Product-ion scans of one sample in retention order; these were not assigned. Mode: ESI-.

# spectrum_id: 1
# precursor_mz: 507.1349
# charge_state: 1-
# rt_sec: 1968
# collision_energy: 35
peak_mz	relative abundance
489.180	353
488.286	165
463.223	605
461.286	999
443.230	260
429.435	180
427.160	299
423.361	859
343.156	790
227.066	174
//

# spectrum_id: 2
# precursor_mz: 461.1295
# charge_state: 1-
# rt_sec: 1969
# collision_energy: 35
peak_mz	relative abundance
401.219	470
371.239	457
299.214	78
293.120	999
239.093	72
233.174	157
209.112	102
191.054	69
167.093	195
149.008	95
//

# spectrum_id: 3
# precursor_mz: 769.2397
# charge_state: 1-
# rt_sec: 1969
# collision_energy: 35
peak_mz	relative abundance
751.475	32
750.692	27
733.307	61
725.529	113
724.470	36
637.319	41
461.279	999
401.148	40
321.367	28
293.085	40
//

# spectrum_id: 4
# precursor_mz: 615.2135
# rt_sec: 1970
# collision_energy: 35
peak_mz	relative abundance
596.219	316
571.490	547
569.140	223
527.320	288
518.966	273
493.182	999
453.096	296
365.090	390
331.167	999
262.954	244
//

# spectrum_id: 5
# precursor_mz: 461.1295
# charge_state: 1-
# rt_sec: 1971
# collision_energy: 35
peak_mz	relative abundance
401.262	305
371.114	449
299.194	101
293.113	999
275.155	56
239.137	123
233.039	116
209.116	72
167.070	183
148.958	101
//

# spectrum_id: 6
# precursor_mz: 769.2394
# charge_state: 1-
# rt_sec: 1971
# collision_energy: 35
peak_mz	relative abundance
751.263	70
750.438	43
725.095	83
706.910	48
461.229	999
401.171	97
307.124	44
293.134	76
263.048	85
238.906	49
//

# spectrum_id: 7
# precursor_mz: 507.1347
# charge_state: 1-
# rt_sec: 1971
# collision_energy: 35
peak_mz	relative abundance
489.101	563
464.047	385
462.051	999
447.215	267
430.165	203
422.106	510
419.030	397
360.262	242
309.224	191
275.175	314
//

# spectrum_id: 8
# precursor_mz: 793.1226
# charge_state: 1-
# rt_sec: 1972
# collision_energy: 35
peak_mz	relative abundance
775.488	46
774.486	22
749.081	30
707.272	33
521.097	38
441.114	999
440.276	172
351.040	538
//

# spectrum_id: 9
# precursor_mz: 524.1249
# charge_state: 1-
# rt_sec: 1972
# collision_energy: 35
peak_mz	relative abundance
506.268	39
505.121	110
484.449	92
479.143	27
478.294	66
462.994	85
461.138	999
438.322	85
373.283	50
172.928	36
//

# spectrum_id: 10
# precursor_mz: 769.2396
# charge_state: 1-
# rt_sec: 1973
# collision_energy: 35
peak_mz	relative abundance
733.600	41
725.256	99
709.386	47
653.754	42
591.595	41
581.210	73
461.264	999
401.244	51
371.047	149
263.198	82
//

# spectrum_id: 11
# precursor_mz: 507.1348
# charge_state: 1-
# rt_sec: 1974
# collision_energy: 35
peak_mz	relative abundance
490.229	595
489.163	872
477.492	407
465.203	338
464.042	482
463.193	999
462.217	837
461.475	583
448.922	369
422.223	693
//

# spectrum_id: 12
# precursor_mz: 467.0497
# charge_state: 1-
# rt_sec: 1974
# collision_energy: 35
peak_mz	relative abundance
449.203	39
431.315	23
423.139	999
381.149	499
//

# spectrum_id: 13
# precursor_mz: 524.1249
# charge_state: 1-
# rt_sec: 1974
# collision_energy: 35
peak_mz	relative abundance
506.462	210
505.246	248
493.388	54
480.107	101
478.323	87
464.298	78
461.155	999
438.229	62
347.198	140
175.054	50
//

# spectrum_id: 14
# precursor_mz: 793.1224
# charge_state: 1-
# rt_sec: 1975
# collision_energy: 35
peak_mz	relative abundance
775.432	44
774.764	27
745.429	32
707.385	32
521.331	26
441.248	999
440.316	107
413.126	29
351.117	369
350.119	63
//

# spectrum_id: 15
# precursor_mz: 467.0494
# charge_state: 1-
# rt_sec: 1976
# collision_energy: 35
peak_mz	relative abundance
449.199	42
431.260	24
423.117	999
381.123	496
//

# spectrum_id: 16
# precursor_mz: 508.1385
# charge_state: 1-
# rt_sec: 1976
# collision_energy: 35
peak_mz	relative abundance
489.328	999
464.270	297
463.409	362
462.052	914
416.271	205
389.355	397
346.317	405
345.206	223
344.034	430
343.064	410
//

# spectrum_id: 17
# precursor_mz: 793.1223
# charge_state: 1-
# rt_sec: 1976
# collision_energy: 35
peak_mz	relative abundance
775.337	60
763.491	37
745.589	28
707.025	39
521.141	31
441.163	999
440.281	118
351.125	516
350.054	51
//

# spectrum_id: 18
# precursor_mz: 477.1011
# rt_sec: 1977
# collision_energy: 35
peak_mz	relative abundance
459.233	78
458.243	22
433.230	72
431.092	180
416.374	31
337.060	108
319.227	29
267.109	26
138.969	999
137.899	34
//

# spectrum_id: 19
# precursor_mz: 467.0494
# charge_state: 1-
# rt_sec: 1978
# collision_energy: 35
peak_mz	relative abundance
449.097	50
431.276	30
423.133	999
381.135	497
//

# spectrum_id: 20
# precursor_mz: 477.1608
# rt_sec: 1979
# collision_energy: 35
peak_mz	relative abundance
459.258	29
433.018	33
431.223	135
417.331	21
391.364	24
337.196	93
138.913	999
//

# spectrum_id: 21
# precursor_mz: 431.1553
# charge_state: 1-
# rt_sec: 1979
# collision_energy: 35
peak_mz	relative abundance
412.957	89
384.254	83
299.226	843
269.113	85
267.148	70
251.074	91
191.060	339
179.084	155
148.909	999
130.983	219
//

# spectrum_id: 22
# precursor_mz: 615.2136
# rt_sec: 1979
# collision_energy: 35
peak_mz	relative abundance
597.273	699
596.284	589
579.128	785
545.012	446
529.388	814
528.748	999
505.104	528
473.545	494
451.070	566
448.907	611
//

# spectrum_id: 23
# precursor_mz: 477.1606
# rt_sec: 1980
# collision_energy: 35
peak_mz	relative abundance
459.207	30
431.192	93
337.187	100
139.007	999
//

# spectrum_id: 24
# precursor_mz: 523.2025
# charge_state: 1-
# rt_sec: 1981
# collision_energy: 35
peak_mz	relative abundance
505.270	553
493.308	143
477.237	217
463.258	164
442.884	122
437.374	999
359.013	263
347.296	361
174.984	147
161.140	104
//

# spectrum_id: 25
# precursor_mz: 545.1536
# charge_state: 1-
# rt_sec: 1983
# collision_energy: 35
peak_mz	relative abundance
501.272	31
499.128	235
459.245	30
457.470	56
455.094	21
415.208	31
383.214	999
381.054	20
365.095	49
323.227	79
//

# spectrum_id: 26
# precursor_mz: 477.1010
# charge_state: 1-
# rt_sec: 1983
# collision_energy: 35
peak_mz	relative abundance
459.242	22
431.180	25
337.197	112
140.082	39
138.926	999
//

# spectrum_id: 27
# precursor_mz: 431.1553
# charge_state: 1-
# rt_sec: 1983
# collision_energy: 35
peak_mz	relative abundance
413.224	155
385.195	251
353.153	130
299.125	999
251.014	125
220.982	101
191.096	378
148.983	839
143.092	91
130.869	354
//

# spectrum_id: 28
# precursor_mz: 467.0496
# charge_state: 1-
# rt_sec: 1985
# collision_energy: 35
peak_mz	relative abundance
449.142	43
424.127	192
423.165	999
382.188	77
381.194	441
//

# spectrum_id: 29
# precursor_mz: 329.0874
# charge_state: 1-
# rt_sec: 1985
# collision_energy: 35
peak_mz	relative abundance
269.075	358
239.040	136
209.060	999
181.067	109
166.972	895
122.913	27
113.026	34
//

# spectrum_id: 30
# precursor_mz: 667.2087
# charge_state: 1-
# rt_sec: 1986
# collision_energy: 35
peak_mz	relative abundance
649.383	999
623.104	760
621.120	987
583.418	391
547.443	294
533.230	444
515.057	312
499.274	653
491.290	363
435.245	314
//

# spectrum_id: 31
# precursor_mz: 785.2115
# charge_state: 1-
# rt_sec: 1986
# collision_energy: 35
peak_mz	relative abundance
767.353	999
766.016	718
741.231	788
699.292	338
696.103	357
665.366	460
632.479	287
560.393	307
477.189	482
361.192	397
//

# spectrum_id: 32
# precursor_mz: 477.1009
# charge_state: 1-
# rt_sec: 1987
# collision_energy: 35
peak_mz	relative abundance
459.250	21
337.206	123
140.003	54
138.926	999
//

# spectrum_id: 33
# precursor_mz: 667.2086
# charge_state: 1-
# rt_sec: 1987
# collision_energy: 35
peak_mz	relative abundance
649.172	711
647.351	394
638.275	625
631.501	377
630.209	359
623.349	999
621.293	761
599.524	453
580.575	586
263.099	449
//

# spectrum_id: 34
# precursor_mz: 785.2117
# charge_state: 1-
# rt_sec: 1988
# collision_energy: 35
peak_mz	relative abundance
767.382	999
755.458	549
753.602	430
741.419	498
731.399	661
623.121	498
600.836	431
533.150	353
477.226	748
407.060	497
//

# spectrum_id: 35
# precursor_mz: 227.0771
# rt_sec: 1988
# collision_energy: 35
peak_mz	relative abundance
209.126	37
183.129	37
181.158	999
//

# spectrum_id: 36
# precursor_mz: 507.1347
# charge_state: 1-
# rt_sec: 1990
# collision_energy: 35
peak_mz	relative abundance
489.417	999
471.370	256
463.220	515
461.109	345
447.082	155
427.159	377
345.196	380
342.987	351
330.995	171
257.168	208
//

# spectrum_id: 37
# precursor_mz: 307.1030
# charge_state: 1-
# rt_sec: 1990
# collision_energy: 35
peak_mz	relative abundance
289.082	411
263.104	172
261.036	649
255.089	134
243.022	205
227.068	999
191.125	407
167.003	299
136.977	240
135.869	352
//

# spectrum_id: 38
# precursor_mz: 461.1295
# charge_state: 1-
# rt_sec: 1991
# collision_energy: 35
peak_mz	relative abundance
402.155	160
401.152	382
372.142	101
371.138	300
294.143	253
293.142	999
239.127	79
209.115	96
167.031	156
148.885	96
//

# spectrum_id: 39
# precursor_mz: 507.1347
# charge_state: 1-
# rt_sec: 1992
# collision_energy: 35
peak_mz	relative abundance
489.305	702
463.206	900
462.127	149
461.287	999
431.363	144
427.138	152
423.323	473
385.038	124
343.120	182
309.221	124
//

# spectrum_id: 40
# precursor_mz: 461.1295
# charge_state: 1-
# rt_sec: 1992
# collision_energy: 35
peak_mz	relative abundance
401.233	376
371.148	327
299.171	103
293.165	999
239.147	57
233.005	130
209.096	67
191.070	56
166.947	145
148.973	92
//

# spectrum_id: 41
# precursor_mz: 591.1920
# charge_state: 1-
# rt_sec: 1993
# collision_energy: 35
peak_mz	relative abundance
573.231	638
555.169	120
547.244	268
531.275	228
461.170	484
429.290	147
411.259	999
401.174	148
234.993	124
179.079	744
//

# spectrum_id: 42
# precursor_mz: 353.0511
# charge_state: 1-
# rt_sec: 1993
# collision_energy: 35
peak_mz	relative abundance
323.298	23
309.104	39
307.290	30
291.234	44
203.110	999
184.968	462
167.042	542
151.985	43
140.946	366
139.021	34
//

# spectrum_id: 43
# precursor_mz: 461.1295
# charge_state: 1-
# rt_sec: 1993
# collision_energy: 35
peak_mz	relative abundance
402.130	370
401.218	274
372.274	323
371.054	240
300.025	186
294.091	723
293.078	999
167.934	128
167.041	302
148.935	167
//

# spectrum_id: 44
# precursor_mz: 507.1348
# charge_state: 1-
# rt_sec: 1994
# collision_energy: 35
peak_mz	relative abundance
489.312	427
488.322	131
463.170	358
461.241	999
447.105	146
431.265	133
423.251	139
405.295	312
344.915	164
343.153	197
//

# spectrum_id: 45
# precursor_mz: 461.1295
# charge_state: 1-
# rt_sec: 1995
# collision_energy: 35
peak_mz	relative abundance
401.135	438
371.083	279
299.219	107
293.159	999
239.024	92
233.034	103
220.921	64
209.090	68
167.065	182
148.993	110
//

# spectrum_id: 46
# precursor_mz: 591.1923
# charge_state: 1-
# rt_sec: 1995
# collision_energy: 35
peak_mz	relative abundance
573.199	643
547.216	121
531.297	306
473.427	114
461.071	348
429.412	118
411.223	999
349.203	130
179.118	534
174.911	92
//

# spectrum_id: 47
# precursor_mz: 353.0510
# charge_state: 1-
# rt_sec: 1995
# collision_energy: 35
peak_mz	relative abundance
335.079	35
309.210	46
307.087	33
291.232	49
202.988	999
185.004	507
166.938	482
151.973	38
141.004	292
139.050	25
//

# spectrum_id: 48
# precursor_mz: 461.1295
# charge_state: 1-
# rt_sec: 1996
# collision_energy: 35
peak_mz	relative abundance
402.229	186
401.121	341
372.089	90
371.155	275
299.192	95
294.131	282
293.091	999
239.024	89
167.021	185
149.022	127
//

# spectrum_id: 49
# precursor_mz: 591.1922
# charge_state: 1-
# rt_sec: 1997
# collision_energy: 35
peak_mz	relative abundance
573.251	603
555.257	130
547.339	122
531.241	391
473.300	166
461.171	244
411.295	999
401.286	82
349.136	187
179.022	582
//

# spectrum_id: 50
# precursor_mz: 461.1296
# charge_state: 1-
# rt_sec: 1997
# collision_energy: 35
peak_mz	relative abundance
401.157	437
371.205	332
341.145	63
299.176	102
293.178	999
239.158	72
233.088	109
209.076	53
166.984	198
149.004	103
//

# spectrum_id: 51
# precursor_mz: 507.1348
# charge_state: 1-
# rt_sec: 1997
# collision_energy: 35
peak_mz	relative abundance
490.163	376
489.443	909
472.186	342
465.141	236
464.044	440
462.255	358
461.472	999
448.042	412
442.251	358
346.208	423
//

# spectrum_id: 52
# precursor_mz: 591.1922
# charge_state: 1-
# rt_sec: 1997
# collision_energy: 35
peak_mz	relative abundance
574.305	182
573.280	621
531.387	264
412.221	216
411.309	999
349.187	94
235.164	102
221.028	88
180.149	131
179.027	610
//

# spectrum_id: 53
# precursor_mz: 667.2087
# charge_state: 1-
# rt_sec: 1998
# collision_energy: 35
peak_mz	relative abundance
658.131	241
649.385	999
648.410	623
623.249	712
621.249	886
591.315	252
543.319	371
519.099	336
490.122	361
365.242	265
//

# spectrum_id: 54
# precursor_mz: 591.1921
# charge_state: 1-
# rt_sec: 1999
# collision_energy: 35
peak_mz	relative abundance
574.186	138
573.250	619
532.253	77
531.371	256
429.244	90
412.257	163
411.173	999
393.182	94
235.108	87
179.124	612
//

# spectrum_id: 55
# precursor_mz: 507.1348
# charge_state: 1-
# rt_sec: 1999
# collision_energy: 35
peak_mz	relative abundance
498.591	197
489.379	308
479.325	220
464.266	204
462.044	999
448.180	265
424.225	167
330.220	165
309.161	121
257.986	155
//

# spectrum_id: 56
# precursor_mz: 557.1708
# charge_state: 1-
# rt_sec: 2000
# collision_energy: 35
peak_mz	relative abundance
539.154	45
513.330	999
510.866	83
497.361	34
495.215	24
461.159	31
386.925	24
376.214	49
375.386	61
349.205	76
//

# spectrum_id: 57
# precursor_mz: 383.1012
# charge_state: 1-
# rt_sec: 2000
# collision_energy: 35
peak_mz	relative abundance
339.353	41
337.203	79
323.113	227
221.034	586
220.112	25
202.993	228
120.846	999
//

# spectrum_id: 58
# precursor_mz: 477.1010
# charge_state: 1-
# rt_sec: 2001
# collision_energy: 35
peak_mz	relative abundance
459.429	24
458.725	21
441.125	24
431.207	127
337.251	117
138.952	999
//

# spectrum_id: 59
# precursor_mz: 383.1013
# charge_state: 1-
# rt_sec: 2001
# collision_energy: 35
peak_mz	relative abundance
339.082	31
337.056	22
323.203	268
293.156	28
221.056	519
202.983	286
120.988	999
//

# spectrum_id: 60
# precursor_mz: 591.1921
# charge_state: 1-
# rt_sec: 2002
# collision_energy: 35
peak_mz	relative abundance
574.242	191
573.241	658
532.052	207
531.259	300
429.327	149
412.270	257
411.174	999
401.264	161
349.243	176
179.099	601
//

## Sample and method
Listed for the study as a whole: Petroselinum crispum, blank sample
Instrument: LTQ-FT (Thermo Fisher Scientific)
Sample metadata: organism: Petroselinum crispum; tissue: root; treatment: cultivation shelf grown, 15N labeled; cultivar: Paramount
Project: LC-MS analysis of parsley
Repository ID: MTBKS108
